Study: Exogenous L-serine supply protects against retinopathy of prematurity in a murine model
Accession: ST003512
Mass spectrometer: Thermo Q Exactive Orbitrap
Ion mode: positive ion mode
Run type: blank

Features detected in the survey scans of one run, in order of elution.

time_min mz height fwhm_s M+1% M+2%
16.59 103.9554 8.2e4 11 - -
16.68 103.9554 8.5e4 6 - -
16.71 360.9053 5.6e4 26 - -
16.73 262.8874 6.7e5 24 - -
16.73 278.8613 7.2e4 23 - -
16.75 257.9320 3.2e6 18 0 2
16.75 514.8576 1.3e5 9 - -
16.75 274.9585 1.1e5 16 - -
16.75 103.9554 8.7e4 23 - -
16.75 497.8308 6.1e4 15 - -
16.77 335.9092 1.0e5 19 - -
16.77 519.8129 6.6e4 18 - -
16.86 284.8693 1.8e5 37 - -
16.91 199.0083 8.0e4 450 - -
16.91 338.3408 7.4e4 1028 - -
16.91 174.9721 5.7e4 363 - -
16.95 197.9879 2.8e5 450 2 -
17.25 90.0918 1.3e5 48 - -
17.25 103.9554 8.9e4 11 - -
17.43 103.9554 8.5e4 14 - -
17.50 224.0943 2.4e5 502 - -
17.55 103.9555 8.5e4 21 - -
17.89 103.9554 7.8e4 11 - -
18.12 104.1072 3.2e5 30 4 -
18.12 103.9554 8.2e4 11 - -
18.19 281.0475 2.3e5 258 - -
18.21 263.0369 9.8e4 244 - -
18.49 103.9554 8.2e4 18 - -
18.74 103.9554 7.9e4 15 - -
18.83 103.9555 7.6e4 15 - -
18.92 337.8981 9.7e4 12 - -
19.11 103.9554 7.4e4 11 - -
19.27 239.0006 4.0e5 260 - -
19.41 103.9554 7.9e4 24 - -
19.50 87.1002 1.2e5 59 - -
19.54 203.1496 8.7e4 23 - -
19.57 86.0968 2.2e6 64 - -
19.66 138.0579 7.4e4 270 - -
19.68 103.9554 8.2e4 10 - -
20.12 297.0214 5.5e4 226 - -
